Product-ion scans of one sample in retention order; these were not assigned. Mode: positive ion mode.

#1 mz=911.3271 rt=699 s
103.0888=6.94 120.0159=6.54 168.0294=4.51 195.0638=5.84 195.1313=5.73 207.0897=4.57 221.1635=4.28 235.1416=6.30 267.2759=4.68 271.1613=4.57
289.0708=5.15 296.2654=5.21 301.1675=4.57 337.2786=5.03 344.0513=4.28 404.2559=5.84 416.1156=4.57 419.2462=5.26 549.5503=4.28 554.0923=100.00
555.0908=8.39 556.0920=7.75 564.5029=4.34 577.6082=7.40 587.6390=6.42 598.5175=4.63 605.6367=4.28 629.2865=4.57 637.5805=4.28 639.2197=4.34
707.1044=4.63 730.2321=5.03 775.6276=4.63 895.3484=4.86 909.5643=5.84 909.8147=6.02

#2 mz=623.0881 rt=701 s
205.0072=4.32 245.9724=4.45 267.9834=4.46 269.9758=7.03 287.9917=8.72 289.9894=8.25 291.9833=6.80 311.9962=7.36 323.1690=4.61 330.0067=7.04
332.0017=15.17 334.0014=4.99 352.0160=9.13 352.9973=5.48 354.0085=7.66 374.0265=4.41 394.0298=26.61 414.0348=13.54 415.0247=4.43 416.0369=16.01
417.0231=5.06 456.0576=18.52 457.0620=4.29 458.0470=7.02 476.0647=27.78 478.0610=46.63 540.0853=100.00 541.0902=15.24 558.0972=34.01

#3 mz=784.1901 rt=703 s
99.0601=28.93 113.0843=29.98 141.0744=49.16 155.0818=37.28 156.0991=33.81 169.1120=27.88 184.1024=100.00 185.1081=66.57 226.1852=34.85 229.1426=81.58
239.1137=29.98 259.2116=28.24 286.2060=99.66 292.2118=28.24 297.2244=35.19 300.0390=29.28 300.0993=28.93 302.2252=35.19 315.2316=31.02 316.1651=29.98
342.9625=33.11 353.2235=31.02 355.1990=48.11 375.1948=28.58 414.4894=29.98 440.1158=37.99 480.3766=35.90 514.1388=33.81 554.0722=36.94 556.0725=32.41
591.3752=42.51 613.5245=30.67 647.0828=29.28 653.3989=44.97 781.6346=58.57 782.3326=28.24

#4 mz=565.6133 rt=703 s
98.1204=4.31 109.1173=6.16 111.0574=6.67 127.0488=4.57 138.1174=4.42 139.0601=5.95 166.1136=4.67 167.0714=3.85 173.1035=4.52 191.1778=6.11
193.1441=4.36 196.0956=4.31 206.0902=5.49 235.1332=4.31 237.1422=7.96 265.2103=4.52 281.3369=31.15 282.3233=94.04 283.3224=34.59 299.3488=27.27
300.3576=6.16 309.3759=16.02 310.3562=100.00 311.3580=18.64 327.3875=17.92 330.1630=4.52 333.2137=4.98 431.1684=4.21 449.4183=4.11 475.3000=4.62
505.3396=4.46 547.6171=4.36 562.4277=6.06 563.4206=3.95 563.4521=7.60 563.8491=4.21

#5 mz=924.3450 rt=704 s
162.1002=13.35 167.0786=11.19 223.0965=42.94 225.0778=15.61 281.0973=7.64 285.0516=18.87 286.0483=10.76 294.1974=6.10 297.1213=15.66 299.1062=63.04
301.0988=8.36 303.0597=15.42 322.1537=7.20 325.3161=7.97 341.0655=7.45 343.0480=7.25 355.1237=100.00 356.1238=32.52 357.1237=21.52 359.0850=58.01
360.0872=11.10 361.0848=17.92 371.1550=44.53 372.1574=18.20 373.1481=22.96 374.1417=7.45 429.1527=45.53 430.1577=13.06 431.1492=17.25 445.1829=15.17
446.1933=11.33 489.1299=6.05 589.5994=7.54 589.6364=8.50 590.6117=16.24 922.1622=15.27

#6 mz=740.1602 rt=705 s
127.0915=9.88 141.1232=11.00 146.0117=9.88 149.1154=9.97 164.0320=23.78 185.1084=22.84 189.1451=10.44 215.1266=9.14 215.1652=9.60 217.0921=10.63
219.0577=12.30 231.0588=12.30 242.1740=22.66 247.0517=11.09 251.0654=8.86 283.7476=9.14 352.2297=11.47 353.2660=9.32 382.3705=9.42 436.3814=9.88
446.0707=8.67 447.2114=9.69 454.0459=8.30 472.0588=10.07 503.0445=10.44 536.1995=8.86 555.1071=15.47 575.5950=12.68 577.5889=10.91 577.6385=15.29
578.6000=9.79 599.5883=28.14 603.6161=100.00 697.5822=23.68 737.5984=9.23 738.3542=8.48

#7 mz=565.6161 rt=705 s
111.0569=4.12 139.0934=3.26 147.1197=4.12 167.1461=3.14 188.0616=3.26 221.1597=3.49 240.1997=4.32 244.2455=3.53 247.0258=3.53 247.1335=3.34
252.0999=4.20 267.1532=3.34 276.2492=3.22 281.1407=4.44 281.3422=8.01 282.3199=100.00 283.3227=15.94 294.9817=3.26 299.3491=28.32 309.2200=3.89
309.3737=17.09 309.9942=3.18 310.3574=97.66 311.3588=24.51 327.3867=13.75 333.2464=4.60 335.1890=3.81 337.2487=3.30 363.3356=3.18 439.2273=3.49
522.2805=3.26 547.3561=4.05 562.4871=10.29 563.4075=3.49 563.4606=9.39 563.7564=3.18

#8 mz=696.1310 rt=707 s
103.0566=36.98 133.1087=28.56 137.1195=24.65 138.1135=24.09 169.1045=22.96 198.1398=29.12 205.1113=27.17 211.1216=28.56 213.1627=28.28 233.1481=24.09
247.1739=31.08 265.3156=28.00 271.1595=22.96 275.1531=36.42 281.2175=27.17 286.1868=24.65 295.2276=27.72 309.2790=26.89 311.3029=24.09 326.2627=32.76
328.3857=24.65 335.2376=29.68 363.2005=36.98 393.3508=26.05 414.3270=28.00 415.2688=26.33 447.2209=23.24 499.3245=24.93 513.4735=24.09 531.3576=23.24
536.3043=26.61 551.5880=51.26 552.5898=100.00 553.5919=23.52 565.6484=26.89 679.5869=22.96

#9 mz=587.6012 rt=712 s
130.0919=48.22 135.1369=46.45 139.0989=45.25 141.1231=60.12 185.9744=60.12 195.2234=60.12 200.1069=45.83 205.2238=66.07 227.2277=51.20 230.0804=52.98
231.0943=57.73 247.0620=57.15 249.1602=70.83 250.2198=47.60 281.1783=60.70 288.2342=57.73 294.1321=57.73 295.1106=48.22 305.1781=58.93 305.2802=82.77
306.2931=48.80 313.0521=48.22 322.3601=100.00 323.1489=48.80 327.1729=52.98 360.1354=48.22 387.2379=57.15 391.1996=46.45 424.1859=50.00 438.2323=45.25
439.2677=53.59 450.3892=55.95 465.3008=46.45 540.0835=47.60 558.0977=70.83 584.3658=94.67

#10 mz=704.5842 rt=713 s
95.1002=3.10 97.1162=4.32 133.1045=3.15 151.1662=3.66 163.1721=3.16 167.0798=4.87 223.0982=9.83 224.1008=3.50 225.0735=3.52 233.2636=4.12
239.2706=6.36 251.2793=3.63 282.3185=3.36 285.0509=4.35 294.3240=5.33 295.3206=3.05 299.1071=10.81 300.1046=4.35 313.3144=4.68 325.3215=5.94
341.0663=5.57 355.1207=11.11 356.1218=9.00 359.0837=7.77 360.0830=4.57 361.0791=4.89 371.1524=3.74 373.1518=3.19 429.1568=4.58 563.5874=100.00
564.5916=35.84 565.5872=6.40

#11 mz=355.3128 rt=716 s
97.0455=43.24 99.0554=40.01 99.0972=58.39 101.1081=51.88 102.0726=40.54 103.0844=43.79 107.0328=45.42 107.0977=52.43 117.0110=57.84 123.1417=80.57
137.1104=63.24 159.1133=46.49 164.1490=38.93 169.1537=70.26 181.0874=43.24 198.0822=48.12 198.1031=41.64 199.0872=45.94 201.2075=38.93 203.0804=100.00
206.1439=43.24 209.0805=52.43 227.1031=55.13 243.1324=41.64 255.0731=43.79 257.0838=63.24 282.1699=40.01 289.1943=49.18 308.1830=46.49 310.2289=43.24
311.2479=49.73 312.2321=69.75 337.2031=40.01 353.1959=42.71 353.2823=90.28 353.3249=58.39

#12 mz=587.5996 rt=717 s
104.0876=37.29 107.1043=38.54 112.0916=47.96 154.0670=31.15 161.0300=30.73 165.0797=36.90 195.0199=31.15 201.1026=49.18 207.0475=35.26 207.1632=47.14
232.0797=36.90 237.1435=34.83 245.0941=55.35 250.2065=60.67 253.1228=41.00 270.2639=39.36 276.1687=36.47 279.1982=46.72 285.0547=45.08 291.1224=38.94
305.2828=100.00 313.1526=46.72 322.3749=31.15 349.1277=38.54 349.2047=56.17 354.2174=35.65 390.2240=31.15 415.0299=37.29 438.3492=30.73 497.3224=36.90
548.3728=31.55 549.3981=35.65 558.0845=57.81 558.1287=43.86 585.3799=39.36 585.4685=38.94

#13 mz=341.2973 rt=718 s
111.0973=49.46 133.1206=39.78 146.1025=51.08 163.0989=41.93 165.1382=51.61 167.0615=48.92 183.0964=60.73 183.1270=46.77 185.1989=37.09 210.0248=59.65
212.0987=61.81 212.1295=82.25 217.1474=41.39 218.1502=56.96 221.1339=45.70 229.0885=50.54 242.1961=57.50 251.1847=47.31 252.1596=41.39 252.2032=39.24
266.2105=41.39 282.1690=47.31 293.2586=48.92 294.2175=100.00 295.2070=67.72 297.1171=36.01 323.2375=37.63 339.1905=95.16 339.3309=59.65 339.3988=42.47

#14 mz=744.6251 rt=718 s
103.1407=4.30 123.0625=4.87 123.1353=3.85 135.1324=6.59 139.0963=4.11 161.1486=3.66 185.1104=3.77 187.1704=3.43 225.1021=3.24 233.2593=4.57
237.1638=3.85 242.2608=4.23 256.0105=3.43 267.3136=4.11 275.3240=3.47 279.3123=8.23 292.0858=3.92 294.3274=4.42 308.3553=4.00 325.3297=3.96
345.0513=4.64 354.3472=4.76 361.2187=4.04 385.1051=3.47 399.1937=4.15 442.2111=3.31 480.2355=3.58 485.3131=3.62 527.2911=4.53 557.1478=3.31
575.4646=5.14 600.5977=4.07 603.6287=100.00 604.6284=41.58 605.6302=16.22 741.5831=4.80

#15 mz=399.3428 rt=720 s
97.1197=33.17 107.0986=21.59 116.0841=31.11 127.1011=18.51 128.0537=18.51 128.0840=22.37 137.1159=22.62 142.0700=22.88 145.0209=29.56 150.0767=18.51
156.0899=19.28 156.8920=18.77 160.0572=22.62 167.1884=22.10 168.1258=24.67 176.0937=20.56 176.9628=24.16 180.0977=23.65 193.1716=18.77 194.1123=19.28
196.1640=26.99 208.1519=20.56 210.1208=24.93 211.1362=20.56 213.0680=27.26 227.1052=21.59 234.1511=19.53 234.1957=28.54 238.1410=20.56 243.0449=20.05
267.3056=22.62 291.2176=100.00 293.1716=22.88 336.2842=46.02 353.2431=18.77 397.3424=34.97

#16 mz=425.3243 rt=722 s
100.0924=88.70 107.1001=54.11 113.0903=49.70 123.0551=46.56 137.0766=53.48 142.0672=71.71 155.0427=52.84 156.0823=65.42 158.9698=54.11 163.1304=47.19
171.0415=100.00 173.1533=74.85 177.1840=45.92 179.1489=77.99 192.1377=54.75 193.1890=56.62 209.1206=73.58 211.1583=47.19 215.1312=47.19 225.0954=54.11
234.1184=50.33 237.1488=78.66 238.1138=57.26 249.0806=47.83 263.1728=56.62 276.1976=52.21 295.1182=57.26 305.1820=46.56 311.1866=52.21 323.1526=62.27
338.2343=51.57 360.1795=54.11 378.3048=47.19 407.3650=70.43 423.1982=70.43 423.2987=48.43

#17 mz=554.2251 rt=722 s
167.0808=5.96 207.0627=10.53 223.0966=96.04 224.0984=24.13 225.0763=94.73 226.0768=19.36 227.0647=10.64 267.0384=18.58 268.0414=5.86 269.0217=7.48
281.0933=17.44 282.0945=4.70 283.0742=8.12 285.0519=64.84 286.0531=12.98 287.0518=9.32 297.1301=4.83 299.1060=100.00 300.1074=27.66 301.1041=10.20
303.0644=17.48 304.0661=6.14 355.1233=98.63 356.1249=35.79 357.1211=21.41 359.0804=10.07 371.1608=15.64 372.1611=5.14 373.1394=10.16 374.1385=3.09

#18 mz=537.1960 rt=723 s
139.0573=5.95 154.1051=5.83 167.0764=7.69 199.1185=6.55 223.1006=20.37 225.0747=34.38 226.0733=10.64 235.1729=6.37 241.1087=11.48 254.2882=7.81
265.2018=6.01 269.0195=7.93 270.0247=6.97 281.1027=15.32 281.3377=28.78 282.3189=100.00 283.0755=12.32 283.3246=29.57 285.0500=27.83 299.1061=13.34
299.3498=26.98 300.1057=9.19 300.3587=8.83 301.1042=7.63 304.0690=7.15 325.2166=6.01 331.2253=5.95 341.0616=14.00 355.1240=61.47 356.1270=13.76
371.1557=6.01 373.1370=10.52 461.3492=29.27 462.3530=9.86 485.3751=10.88 535.4644=7.51

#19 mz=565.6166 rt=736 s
147.0988=4.46 156.0673=4.33 165.0862=4.50 182.0423=3.56 191.1002=4.13 195.0926=3.60 201.0499=4.46 201.1437=3.85 209.1593=4.37 236.1599=4.01
239.1060=3.56 281.3328=17.18 282.3199=66.60 283.3279=16.53 284.1506=4.01 284.3318=4.66 292.0886=3.60 296.2085=4.01 296.2387=3.69 299.3471=10.17
300.3528=3.85 307.1596=3.64 309.3741=16.93 310.3549=100.00 311.3614=26.44 312.3693=4.21 313.9990=4.74 316.1070=4.29 323.2018=8.26 327.3860=16.00
366.2249=3.81 415.1658=3.73 455.2380=3.64 477.2786=4.09 562.3964=3.60 563.4778=4.58

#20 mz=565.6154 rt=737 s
112.0920=5.15 118.9245=4.26 131.0308=3.87 174.0437=4.51 174.0722=4.68 181.1190=4.00 191.1733=4.09 197.2266=4.72 211.1611=4.47 253.9767=3.92
257.1745=3.83 270.0458=4.09 281.3352=11.79 282.1402=3.96 282.3230=70.51 283.3192=25.88 285.9753=4.26 299.3507=8.81 300.3537=6.56 309.3700=15.32
310.3547=100.00 311.3603=15.08 312.3588=9.07 313.2895=4.56 327.3842=10.30 328.3909=4.51 334.2549=5.15 361.0829=3.83 417.3138=4.30 455.1959=4.04
505.4454=4.13 507.2924=4.39 519.3611=4.30 521.2854=5.15 563.3966=4.30 563.4727=6.81

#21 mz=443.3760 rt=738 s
112.0932=34.84 121.0447=57.70 131.0993=46.26 139.1322=39.31 149.0967=52.23 160.0628=48.75 198.2248=47.77 199.2086=33.35 209.2291=34.33 220.9860=35.82
227.2381=47.77 228.1324=33.35 235.1633=34.33 252.1246=40.32 257.2565=37.31 266.1697=43.79 268.1674=39.31 271.0871=42.30 276.1147=34.33 281.3230=45.77
283.1495=49.78 291.2664=42.79 293.1689=49.78 297.2447=59.22 299.2054=36.82 305.1546=50.27 315.1441=48.26 335.0786=45.77 335.2094=93.05 343.2056=33.84
347.3642=34.33 351.0904=47.28 387.3541=35.33 396.3195=48.75 404.3312=36.82 441.3867=100.00

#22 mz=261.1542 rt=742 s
115.0749=39.19 121.0759=57.96 125.1392=44.31 130.0802=50.00 132.0650=47.13 148.0584=38.06 157.1011=100.00 158.0800=43.74 161.1541=44.31 168.1421=40.33
191.1122=49.41 215.1399=48.86 219.1513=55.10 225.0741=58.51 232.1786=59.65 244.1602=42.61

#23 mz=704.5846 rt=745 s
95.0983=8.42 135.1327=6.58 138.1585=7.78 209.2176=6.79 223.0920=8.84 224.0991=8.48 225.0764=12.51 231.1705=7.64 233.2113=6.65 239.1999=7.00
239.2730=7.85 282.0973=9.05 285.0547=12.73 286.0615=8.14 294.3258=17.61 297.1225=11.74 299.1018=25.46 300.2050=7.14 303.0667=9.12 312.8240=7.43
325.1953=7.99 355.1227=37.33 356.1229=6.65 357.1252=6.93 359.0781=17.47 360.0849=11.67 361.0795=8.28 361.2384=7.64 373.1447=10.33 390.7331=6.86
429.1497=7.64 430.1694=10.53 563.5890=100.00 564.5916=64.70 565.5944=10.96 701.5041=10.89

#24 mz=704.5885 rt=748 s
149.0693=11.99 167.0811=7.42 199.1040=6.79 221.1126=6.54 223.0951=22.27 224.0947=12.24 234.0354=6.22 239.2703=7.23 251.2675=5.90 265.1437=6.54
281.0933=9.45 285.0562=6.16 294.3188=11.68 297.1364=7.04 299.1066=19.86 300.1042=6.85 303.0697=6.03 325.3202=7.93 337.0765=8.56 355.1302=31.03
356.1212=23.16 357.1273=9.64 359.0794=23.67 359.2652=10.35 360.0844=11.87 362.0798=6.60 373.1442=7.74 373.3088=6.28 393.0704=7.04 429.1545=14.15
503.3996=9.90 563.5839=100.00 564.5882=42.02 565.5987=10.66 565.8031=6.79 668.6232=6.09

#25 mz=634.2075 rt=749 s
127.0149=25.42 139.0612=24.94 148.0844=30.16 149.0625=28.02 173.1067=24.23 223.0962=37.75 225.0939=85.94 226.0737=38.94 228.0720=29.93 278.0537=24.46
285.0480=63.19 286.0489=52.70 287.0529=56.99 288.0514=28.97 289.0485=39.41 299.1150=54.37 300.1075=63.19 301.1025=100.00 302.1120=71.71 304.1006=27.31
305.0724=39.89 317.0555=26.35 319.1991=28.02 355.1186=40.60 356.1200=50.33 357.1212=86.19 358.1193=66.97 359.1139=56.99 360.0820=34.67 361.0816=71.01
370.1813=25.64 372.1607=31.34 373.1587=37.75 432.1408=27.31 455.3643=24.69 631.6373=35.38

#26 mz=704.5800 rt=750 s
98.1153=5.88 101.0753=6.44 109.1214=6.00 153.1505=7.76 167.0799=10.07 175.1625=7.94 213.1248=6.07 223.0870=15.32 224.0949=7.13 225.0821=7.76
263.1940=5.69 267.1117=5.82 285.0561=9.38 285.1122=6.44 287.0520=5.88 288.0435=6.32 294.1194=6.44 299.1087=29.96 301.1051=6.57 341.0700=9.69
342.0642=6.51 352.2692=6.88 355.1246=29.88 359.0830=24.51 360.0786=10.44 361.0966=6.63 367.2299=5.94 371.1654=7.82 372.1462=7.51 427.0432=7.13
430.1550=7.01 505.4118=8.69 561.5860=6.13 563.5863=100.00 564.6066=18.88 565.5936=12.26

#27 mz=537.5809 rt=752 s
95.1027=3.28 99.0977=3.54 139.0539=3.59 281.3355=18.26 282.3223=100.00 283.3210=15.15 299.3528=13.02 307.1650=3.97 485.3804=3.33

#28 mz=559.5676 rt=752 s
146.0430=36.09 158.0424=36.09 165.0491=35.57 170.1202=40.73 175.1720=53.08 196.1390=40.21 204.0235=36.09 212.0936=35.57 219.0542=39.17 222.1881=38.65
232.1002=53.08 242.1015=51.01 251.1228=43.29 253.1904=49.48 259.1293=45.88 282.3472=41.76 289.2143=42.28 290.1816=37.64 291.2198=40.21 295.0814=39.69
303.3062=38.14 324.1649=46.40 357.2030=35.05 361.3533=34.53 371.2289=40.73 387.1065=46.92 397.2316=37.12 499.3501=45.88 501.4648=52.59 517.3212=50.00
521.2508=39.17 521.8956=45.88 526.2850=41.76 557.5115=100.00 557.6335=82.49 557.6813=36.61

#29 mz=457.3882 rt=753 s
123.0605=36.02 132.1238=44.06 150.0392=31.35 154.1331=54.64 163.1769=32.63 184.1108=28.39 189.1323=30.92 192.2155=35.15 193.1124=30.08 197.0982=40.26
209.1023=38.98 249.1783=34.31 253.1388=30.92 273.0447=30.92 274.1201=32.63 336.2387=30.08 336.2787=45.33 337.2104=33.47 345.2153=68.62 351.2242=31.35
371.2004=29.23 396.3117=28.80 398.2835=64.39 400.3243=30.51 439.2670=35.59 439.3522=36.86 455.3989=100.00

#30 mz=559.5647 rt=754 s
155.0937=67.16 163.1336=75.34 163.1567=68.64 173.1153=96.27 183.1247=74.62 184.0869=82.80 187.1196=70.89 197.0775=70.13 199.0414=55.21 201.1110=82.80
217.1388=51.48 225.0859=100.00 228.0762=67.16 246.1061=67.16 261.1425=58.94 275.1755=53.73 287.0508=56.69 293.0943=57.46 301.0912=62.67 301.3152=67.88
330.1071=54.45 331.3095=53.73 333.1147=55.97 364.2769=53.73 377.0946=54.45 379.2864=75.34 413.3875=53.73 427.2114=53.73 460.4572=51.48 501.4278=62.67
517.4769=69.41 519.3824=55.97 541.4512=76.86 543.3840=83.56 557.2255=59.70 557.4810=72.37

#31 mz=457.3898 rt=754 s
133.1223=54.66 137.0802=59.37 176.0998=100.00 183.1378=56.23 188.0285=56.23 195.1616=53.10 200.0997=63.27 206.1261=53.10 211.1433=76.53 225.0713=56.23
239.0881=64.83 241.1129=53.10 242.1479=53.90 247.2444=57.00 264.0549=54.66 282.1344=53.10 288.1515=83.60 293.1523=75.73 295.1942=73.43 296.2054=53.90
315.1284=59.37 321.1526=74.20 325.2044=72.63 365.1842=55.47 402.2817=53.10 412.4130=62.46 415.2577=62.46 455.3176=54.66 455.4415=65.60

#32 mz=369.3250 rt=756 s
146.1208=82.61 149.0820=59.14 153.0858=68.69 181.1038=74.78 191.1037=66.08 193.1156=61.75 194.1418=63.47 208.1471=100.00 209.0346=87.84 227.0566=93.96
237.1721=76.49 245.1246=66.98 247.0731=71.31 261.1348=71.31 262.2252=74.78 263.1786=60.86 265.1095=86.94 283.0739=92.16 310.2726=66.98 323.1652=66.08
324.2725=61.75 325.2755=68.69 336.3725=60.00 367.2240=77.39 367.2620=78.28 367.3934=70.45

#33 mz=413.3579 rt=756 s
101.0780=57.06 123.1170=100.00 123.1372=47.43 128.1216=46.80 138.0869=56.42 140.0534=64.75 145.0530=46.80 147.1405=64.10 159.0825=84.62 172.1172=46.16
195.1313=58.31 201.0475=47.43 237.1480=67.95 238.1542=64.75 245.1249=51.27 255.1326=46.16 266.0739=55.77 273.1070=53.22 295.2380=52.57 323.2582=51.27
337.2972=48.73 351.1031=46.80 354.1930=45.51 365.1110=48.08 367.1505=62.81 370.2298=42.96 398.3369=65.40 410.4907=58.31

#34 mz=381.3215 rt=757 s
95.1005=12.12 112.0968=8.98 113.0935=9.42 126.1187=13.35 149.0770=11.44 166.1067=9.65 179.1240=9.99 180.1325=22.10 182.1380=10.55 189.0629=9.76
202.1299=10.10 208.1239=10.89 222.1492=18.63 225.1945=17.27 226.1417=9.88 234.1492=46.46 236.1624=21.99 251.0888=10.99 251.1646=10.10 263.1725=25.93
267.0906=11.56 268.0973=9.32 273.1895=12.00 275.2840=9.54 284.1900=9.42 291.0823=10.89 291.2155=65.09 295.2141=10.89 301.1604=12.57 318.1318=9.32
336.1189=12.57 336.2823=100.00 337.2838=18.51 352.3307=9.54 365.1981=10.99 379.3454=11.90

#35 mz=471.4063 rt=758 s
127.0767=36.55 129.1063=47.30 163.1406=36.55 171.0919=76.91 189.1121=52.66 189.1511=58.07 191.2071=38.16 195.1788=44.08 199.1346=41.93 211.1407=39.79
221.0534=59.66 229.0847=38.71 235.2121=36.01 239.0500=40.86 243.1356=59.66 269.1330=48.37 273.2900=44.08 294.2681=36.01 306.0679=38.71 333.1790=36.55
334.2470=55.37 352.2175=46.23 364.1889=52.66 395.4167=62.36 398.0290=46.78 403.1251=80.61 414.0937=39.23 414.3987=38.16 425.4096=53.74 467.4803=37.08
468.3179=36.01 469.1607=38.71 469.2814=100.00 469.4435=45.15

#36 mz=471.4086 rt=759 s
123.0588=50.77 151.0950=28.40 173.1052=25.68 184.0837=30.51 203.0705=21.14 203.2094=28.11 205.0766=22.05 214.1148=23.57 221.1595=24.18 222.1146=26.88
235.1198=26.59 237.1449=33.85 239.9864=22.96 248.1332=42.60 249.1826=22.96 251.2399=22.37 259.0612=23.27 259.1534=32.62 265.1399=25.07 267.1596=21.46
274.1327=22.05 278.1521=32.62 281.1502=21.76 291.1060=27.49 297.1438=21.76 300.1775=20.55 322.1776=20.85 323.2013=22.37 382.2661=22.66 405.4218=38.66
413.2620=25.68 424.1254=20.55 453.3700=29.01 469.2721=100.00 469.3203=21.46 469.4280=32.03

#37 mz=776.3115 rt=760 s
167.0837=13.60 223.0949=22.79 224.0998=7.76 225.0739=16.25 226.0709=5.53 239.1635=6.85 267.0392=11.52 281.0880=17.61 282.1006=9.44 283.0732=7.46
285.0524=25.68 286.0559=6.40 297.1264=12.13 299.1037=71.53 300.1034=7.16 303.0689=9.19 304.0672=5.89 341.0649=13.20 342.0661=7.56 355.1245=100.00
356.1257=26.39 357.1265=11.47 358.1290=10.15 359.0840=51.71 360.0776=15.48 361.0775=9.14 371.1532=52.98 372.1578=5.99 373.1518=11.93 416.1057=7.36
429.1527=18.48 430.1633=5.38 445.1872=18.73 504.1751=5.74 505.1931=6.75 774.6116=7.01

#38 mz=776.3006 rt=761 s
163.1415=4.88 167.0775=9.28 223.0974=42.02 224.1010=5.65 225.0768=26.00 267.0407=6.19 285.0561=9.32 286.0521=8.30 287.0471=8.15 297.1233=16.28
298.1274=5.21 299.1057=77.25 300.1105=14.67 301.1039=5.28 302.1080=5.21 303.0670=12.85 341.0657=9.47 345.0226=5.10 355.1230=100.00 356.1281=49.24
357.1261=23.74 358.1279=4.84 359.0823=42.14 360.0831=15.41 361.0803=12.46 371.1586=31.18 372.1546=10.45 373.1335=15.77 375.1401=5.83 429.1530=27.69
430.1568=9.00 445.1938=7.65 446.1879=8.05 503.1751=5.24 504.1866=5.50 773.6868=6.16

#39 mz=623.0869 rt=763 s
183.9789=3.92 205.0044=5.16 243.9829=5.77 245.9686=6.88 247.9744=6.49 267.9901=4.26 269.9773=4.24 274.9723=4.60 287.9965=6.81 289.9895=12.05
290.9868=4.31 308.9832=4.15 330.0058=8.71 332.0003=11.57 333.0157=4.02 333.9944=10.44 350.0192=5.10 352.0149=4.89 352.9995=3.95 354.0176=4.19
372.0251=8.82 374.0200=5.84 394.0284=23.91 396.0274=4.71 412.0451=5.39 414.0344=14.68 416.0320=14.91 417.0138=6.34 456.0493=12.45 458.0502=11.98
476.0702=19.23 478.0637=36.24 479.0503=7.83 540.0878=100.00 541.0888=11.03 558.0972=28.21

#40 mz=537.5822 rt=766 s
281.3353=10.46 282.3212=100.00 283.3241=18.35 299.3484=17.27

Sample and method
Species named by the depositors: Colostethus panamansis
Instrument: maXis
Extract: ethyl acetate
Setting: dorsal skin
Medium: R2A broth
Dataset: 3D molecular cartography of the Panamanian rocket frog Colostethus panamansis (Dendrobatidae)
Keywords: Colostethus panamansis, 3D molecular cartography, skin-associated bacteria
